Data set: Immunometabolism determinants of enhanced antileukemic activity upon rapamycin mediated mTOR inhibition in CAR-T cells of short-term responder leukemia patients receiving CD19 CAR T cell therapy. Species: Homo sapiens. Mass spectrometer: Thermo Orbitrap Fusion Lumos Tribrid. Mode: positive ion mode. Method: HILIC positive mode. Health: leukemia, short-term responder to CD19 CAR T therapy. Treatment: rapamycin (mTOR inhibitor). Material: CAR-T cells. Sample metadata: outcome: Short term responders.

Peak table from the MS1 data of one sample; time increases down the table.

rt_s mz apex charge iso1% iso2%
746 242.0773 1.3e5 - - -
746 203.1503 1.3e5 - - -
746 381.9610 5.9e5 - - -
746 301.9572 2.3e5 - - -
746 501.9197 1.7e5 - - -
746 278.9099 1.6e5 - - -
746 387.9782 1.3e5 - - -
746 323.9391 1.3e5 - - -
747 479.9378 2.6e5 - - -
747 399.9337 1.2e5 - - -
747 253.0085 2.5e5 - - -
747 428.0173 2.5e5 - - -
748 330.0405 1.4e5 - - -
749 98.9842 9.3e5 - - -
749 358.8761 4.6e5 - - -
749 293.9076 3.3e5 - - -
749 196.9611 3.0e5 - - -
749 386.9492 2.5e5 - - -
749 295.9030 1.4e5 - - -
750 416.8606 1.1e6 1 6 -
750 438.8423 1.0e6 1 5 -
750 336.8942 5.0e5 - - -
750 460.8242 3.4e5 - - -
750 448.8345 2.9e5 - - -
750 364.9672 2.5e5 - - -
750 391.8843 2.1e5 - - -
750 420.8975 1.9e5 - - -
750 450.8300 1.2e5 - - -
750 236.9571 3.8e5 - - -
750 414.8843 3.4e5 1 17 -
750 350.8576 2.5e5 - - -
750 522.8453 1.8e5 - - -
751 146.9804 1.2e6 - - -
751 98.9842 9.3e5 - - -
751 102.1277 6.1e5 - - -
751 81.0447 3.9e5 - - -
751 120.9661 3.5e5 - - -
751 433.8869 1.3e5 - - -
751 462.9441 1.2e5 - - -
751 518.8738 1.1e5 - - -
751 218.9431 1.1e5 - - -
752 528.8383 2.7e5 - - -
752 238.9526 1.6e5 - - -
752 470.8162 1.5e5 - - -
753 293.0983 6.2e5 1 13 -
753 355.0115 1.5e5 - - -
753 338.9017 1.5e5 - - -
753 303.9469 1.2e5 1 32 -
753 430.8618 1.1e6 - - -
753 373.9114 2.3e5 - - -
754 142.9481 1.0e6 - - -
754 102.1277 5.8e5 - - -
754 156.0268 2.0e5 - - -
754 442.8793 1.2e5 - - -
754 414.0019 1.6e5 - - -
755 88.0393 1.6e5 - - -
756 98.9842 5.2e5 - - -
756 306.0756 2.4e5 1 13 -
757 332.8850 6.8e5 - - -
757 324.9282 6.0e5 - - -
757 380.8580 2.3e5 - - -
757 422.9050 1.7e5 - - -
757 324.0592 1.1e6 1 10 -
757 240.9251 2.9e5 - - -
757 473.1195 1.5e5 - - -
757 227.1141 1.3e5 - - -
757 514.8645 1.2e5 - - -
758 102.1277 5.6e5 - - -
758 81.0447 3.8e5 - - -
758 346.0410 3.3e5 1 9 -
759 74.0964 1.3e6 - - -
759 124.0869 3.9e5 1 12 -
759 130.1590 3.2e5 - - -
759 112.0505 3.0e5 - - -
759 222.9799 1.3e5 - - -
760 386.0472 6.5e5 1 11 -
760 452.8436 4.3e5 - - -
760 152.0567 3.0e5 - - -
760 262.9070 4.2e5 - - -
760 350.8955 1.9e5 - - -
760 274.1035 1.7e5 - - -
760 346.9100 1.4e5 - - -
761 102.1277 5.7e5 - - -
761 582.0606 3.4e5 1 20 -
762 83.0604 1.1e6 - - -
763 276.1191 3.4e5 1 13 -
764 376.8487 1.1e5 - - -
764 354.8668 3.9e5 - - -
765 138.0550 1.7e5 - - -
766 335.0739 5.9e5 1 10 -
766 608.0888 5.1e5 1 20 -
766 489.1145 3.7e5 1 15 -
766 130.1590 3.2e5 - - -
766 630.0705 2.5e5 1 22 -
766 357.0557 2.0e5 - - -
766 204.0867 1.7e5 - - -
766 426.9914 1.5e5 - - -
766 96.0444 1.1e5 - - -
767 139.1230 1.9e5 - - -
767 176.1160 1.3e5 - - -
768 324.0592 6.3e5 1 12 -
768 81.0447 4.0e5 - - -
768 346.0410 3.6e5 - - -
768 447.0677 7.5e5 1 14 -
768 197.1010 5.0e5 1 10 -
768 112.0505 3.1e5 - - -
769 295.0781 2.4e5 - - -
770 102.1277 5.9e5 - - -
770 261.0371 1.6e5 - - -
771 322.0705 9.7e5 1 10 -
771 124.0869 4.1e5 - - -
771 361.0790 3.3e5 1 10 -
771 127.0978 3.2e5 - - -
771 339.0969 3.1e5 - - -
771 112.0869 1.2e5 - - -
771 283.0191 4.0e5 1 8 -
771 225.0161 2.0e5 - - -
771 278.0637 1.8e5 - - -
771 146.0925 1.3e5 - - -
772 147.1129 7.6e5 1 7 -
772 130.0863 3.4e5 - - -
772 84.0808 2.0e5 - - -
772 243.0266 1.5e5 - - -
772 127.0390 1.4e5 - - -
773 262.8880 2.3e5 - - -
773 277.1031 1.7e5 - - -
773 295.0685 1.4e5 - - -
773 373.9016 1.4e5 - - -
774 405.0095 1.0e6 1 10 -
774 142.9386 4.8e5 - - -
774 584.0884 3.0e5 1 22 -
774 589.0439 2.0e5 1 19 -
774 426.9913 1.7e5 - - -
774 430.8508 1.6e5 - - -
774 332.8751 1.5e5 - - -
774 164.9205 1.2e5 - - -
774 354.8570 1.2e5 - - -
774 422.0361 1.1e5 - - -
774 218.9748 2.5e5 - - -
774 275.9252 2.3e5 - - -
775 133.0972 2.4e5 - - -
775 116.0706 2.1e5 - - -
775 102.1277 5.6e5 - - -
776 262.8976 1.5e5 - - -
777 356.0758 1.0e6 1 11 4
777 104.9923 5.2e5 - - -
777 378.0577 2.7e5 - - -
777 164.0082 2.4e5 - - -
777 110.0713 1.2e5 - - -
777 156.0421 4.8e5 - - -
777 212.0431 1.4e5 - - -
779 142.0264 7.3e5 - - -
779 290.9103 1.2e5 - - -
780 430.8617 3.8e5 - - -
780 362.0629 2.2e5 - - -
780 340.0809 6.0e5 1 11 -
780 102.1277 5.2e5 - - -
781 118.1226 8.5e5 - - -
781 259.9601 1.2e5 - - -
782 125.1074 6.5e5 - - -
782 104.9923 5.6e5 - - -
782 124.0870 4.1e5 - - -
782 170.0577 2.1e5 - - -
783 118.1226 8.2e5 - - -
784 240.9251 1.7e5 - - -
784 130.1591 3.2e5 - - -
786 275.9346 8.9e5 - - -
786 154.9774 5.2e5 - - -
786 262.9070 3.7e5 - - -
786 263.0132 1.1e5 - - -
787 241.0313 5.8e5 1 8 -
787 81.0447 3.2e5 - - -
787 228.0198 3.0e5 - - -
787 218.9844 1.1e6 - - -
788 376.8487 1.5e5 - - -
788 259.9605 1.1e5 - - -
788 97.9913 2.8e5 - - -
788 229.0039 1.4e5 - - -
789 83.0604 1.1e6 - - -
789 164.9300 1.3e5 - - -
790 74.0964 1.2e6 - - -
790 118.1227 7.8e5 - - -
791 106.0863 6.2e5 - - -
791 293.9455 1.3e5 - - -
791 252.0198 4.3e5 1 13 -
791 256.8900 2.8e5 - - -
792 452.8434 2.2e5 - - -
793 196.0040 4.0e5 - - -
793 427.0950 3.0e5 1 15 -
794 83.0604 1.0e6 - - -
796 354.8668 3.7e5 - - -
796 428.0366 1.2e5 - - -
797 206.0553 7.9e5 1 6 -
797 156.0768 4.8e5 - - -
797 297.9168 1.8e5 - - -
798 210.9931 2.1e5 - - -
798 326.0142 1.5e5 - - -
798 348.8573 1.3e5 - - -
798 98.9752 2.4e5 - - -
798 304.0324 1.4e5 - - -
799 335.9461 1.4e5 - - -
800 125.1073 6.0e5 - - -
800 154.0444 1.2e5 - - -
801 124.0869 3.3e5 - - -
801 282.0415 1.4e5 - - -
801 74.0964 1.0e6 - - -
803 106.0863 6.1e5 - - -
803 125.1073 5.5e5 - - -
803 120.1019 2.2e5 - - -
804 124.0869 3.4e5 - - -
804 98.9752 2.8e5 - - -
804 436.8660 1.1e5 - - -
806 102.1277 5.4e5 - - -
806 243.9833 2.8e5 1 12 -
806 102.0914 2.5e5 - - -
807 203.0067 6.2e5 - - -
807 281.9391 2.3e5 - - -
807 138.0275 1.8e5 - - -
807 277.9677 1.7e5 - - -
807 357.9247 1.3e5 - - -
807 259.9573 4.4e5 - - -
807 123.0403 2.0e5 - - -
807 125.0251 2.0e5 - - -
808 74.0964 1.0e6 - - -
808 126.0218 2.4e5 - - -
808 357.9341 2.0e5 - - -
808 185.0464 1.9e5 1 19 -
808 414.8842 1.7e5 - - -
808 166.0517 9.4e5 1 14 11
808 118.1226 6.7e5 - - -
808 240.0120 2.1e5 - - -
808 299.9863 1.8e5 - - -
808 379.9158 1.3e5 - - -
809 222.0015 1.1e6 1 14 15
809 282.0137 6.8e5 - - -
809 267.0478 3.9e5 1 28 32
809 319.9694 3.0e5 - - -
809 307.0628 2.1e5 1 29 24
809 266.0640 1.1e5 - - -
809 206.0274 1.1e5 - - -
810 183.0616 6.2e5 1 11 17
810 300.9844 1.7e5 - - -
810 301.9831 1.1e5 - - -
810 106.0862 5.6e5 - - -
810 202.0560 5.1e5 - - -
810 300.0244 1.9e5 - - -
811 186.0431 2.6e5 - - -
811 247.0042 2.2e5 - - -
811 266.0361 1.9e5 - - -
811 322.9903 1.7e5 - - -
811 160.0455 1.2e5 - - -
811 284.0468 1.8e5 - - -
814 106.0862 5.4e5 - - -
814 97.9913 3.1e5 - - -
815 125.1073 6.6e5 - - -
815 118.1227 6.1e5 - - -
815 241.9987 1.1e5 - - -
815 283.0155 1.1e5 - - -
815 124.0869 3.2e5 - - -
818 106.0863 5.5e5 - - -
818 125.1073 5.2e5 - - -
822 102.1277 4.8e5 - - -
823 74.0964 9.7e5 - - -
823 97.9913 4.1e5 - - -
823 98.9752 2.9e5 - - -
823 335.9453 1.5e5 - - -
823 125.1074 5.1e5 - - -
825 152.0473 3.0e5 - - -
825 104.9923 5.0e5 - - -
827 106.0863 5.5e5 - - -
827 253.9513 3.2e5 - - -
827 272.8626 1.2e5 - - -
828 291.9072 3.9e5 - - -
829 74.0964 9.1e5 - - -
829 313.8892 1.2e5 - - -
829 234.9069 2.5e5 - - -
830 118.1227 4.9e5 - - -
830 98.9752 3.5e5 - - -
831 153.9790 3.3e5 - - -
831 248.1063 2.0e5 - - -
831 124.0869 2.8e5 - - -
832 98.9751 3.3e5 - - -
832 193.9301 3.2e5 - - -
832 389.8750 1.2e5 - - -
833 173.9849 6.1e5 - - -
833 139.9880 6.0e5 - - -
833 125.1073 5.0e5 - - -
833 234.9568 3.9e5 - - -
833 158.9964 2.1e5 - - -
833 195.9683 1.9e5 - - -
834 104.9923 4.9e5 - - -
834 74.0964 9.1e5 - - -
834 237.9789 6.3e5 - - -
834 97.9913 5.3e5 - - -
834 215.0114 1.6e5 - - -
835 177.9577 3.5e5 - - -
835 139.0180 3.1e5 - - -
835 124.0869 2.7e5 - - -
835 218.9343 3.2e5 - - -
835 335.9467 2.3e5 - - -
835 272.9370 1.6e5 - - -
836 118.1226 5.0e5 - - -
836 141.0053 3.8e5 1 13 -
836 354.9402 2.0e5 - - -
836 112.9784 2.3e5 - - -
837 198.9894 1.9e5 - - -
838 180.9786 1.2e6 1 5 -
838 316.0018 1.2e5 - - -
838 97.9913 5.4e5 - - -
838 313.9638 5.2e5 - - -
838 102.1277 4.8e5 - - -
838 199.0390 4.0e5 - - -
838 195.0056 2.3e5 - - -
838 315.9641 2.2e5 - - -
839 351.9193 2.3e5 - - -
839 74.0964 9.2e5 - - -
839 338.9676 3.0e5 - - -
839 154.0050 3.0e5 - - -
839 218.0337 2.3e5 - - -
839 256.9646 2.2e5 - - -
839 143.9948 2.0e5 - - -
839 259.9604 1.1e5 - - -
840 278.9541 2.3e5 - - -
840 185.0214 2.0e5 - - -
841 297.9913 8.1e5 - - -
841 106.0862 4.9e5 - - -
842 98.9752 4.2e5 - - -
842 196.9509 5.4e5 - - -
842 125.1073 4.9e5 - - -
843 118.1226 5.0e5 - - -
844 74.0964 8.3e5 - - -
844 104.9923 4.6e5 - - -
844 201.0264 1.8e5 - - -
845 125.1073 4.9e5 - - -
845 102.1277 4.7e5 - - -
845 154.9903 1.5e5 - - -
845 113.9637 1.8e5 - - -
846 97.9913 4.7e5 - - -
849 97.9913 5.3e5 - - -
849 118.1226 4.1e5 - - -
849 111.9844 2.1e5 - - -
850 102.1277 4.5e5 - - -
851 142.0264 1.3e5 - - -
855 97.9913 4.4e5 - - -
856 74.0964 8.4e5 - - -
857 98.9752 3.3e5 - - -
858 125.1073 4.6e5 - - -
858 74.0964 7.9e5 - - -
859 206.9919 2.7e5 - - -
859 198.0042 2.3e5 - - -
860 106.0863 5.1e5 - - -
861 163.9685 5.6e5 - - -
861 125.1073 4.9e5 - - -
861 204.9949 4.3e5 - - -
862 118.1227 4.3e5 - - -
863 74.0964 9.3e5 - - -
863 102.1277 4.9e5 1 7 -
863 124.0869 2.3e5 - - -
864 106.0863 5.2e5 - - -
864 165.9653 3.2e5 1 16 63
864 208.9907 1.6e5 - - -
864 97.9913 4.5e5 - - -
864 98.9752 3.4e5 - - -
867 125.1073 5.2e5 - - -
867 118.1226 4.4e5 - - -
867 97.9913 4.3e5 - - -
868 74.0964 9.2e5 - - -
868 149.0598 1.6e5 - - -
868 196.1262 1.2e5 - - -
869 125.1073 5.7e5 - - -
869 124.0869 2.9e5 - - -
871 125.1073 5.5e5 - - -
871 329.0054 1.9e5 - - -
871 124.0243 5.0e5 - - -
872 106.0862 5.2e5 - - -
873 97.9913 4.3e5 - - -
873 186.9953 2.1e5 - - -
873 268.9986 2.1e5 - - -
874 151.0966 8.4e5 - - -
874 130.1590 3.7e5 - - -
875 124.0869 2.6e5 - - -
876 106.0862 5.3e5 - - -
876 97.9913 4.3e5 - - -
876 74.0964 1.0e6 - - -
876 98.9752 3.5e5 - - -
876 280.9544 1.5e5 - - -
878 102.1277 4.3e5 - - -
878 97.9913 4.4e5 - - -
879 130.1590 3.8e5 - - -
880 262.9816 5.2e5 - - -
881 102.1277 4.0e5 - - -
881 156.9777 1.8e5 - - -
881 89.0597 1.6e5 - - -
881 309.9923 1.3e5 - - -
882 151.0965 8.3e5 - - -
882 104.9923 5.7e5 - - -
882 199.9990 2.5e5 - - -
882 239.1491 1.9e5 - - -
882 305.9672 1.1e5 - - -
883 106.0862 5.1e5 1 8 -
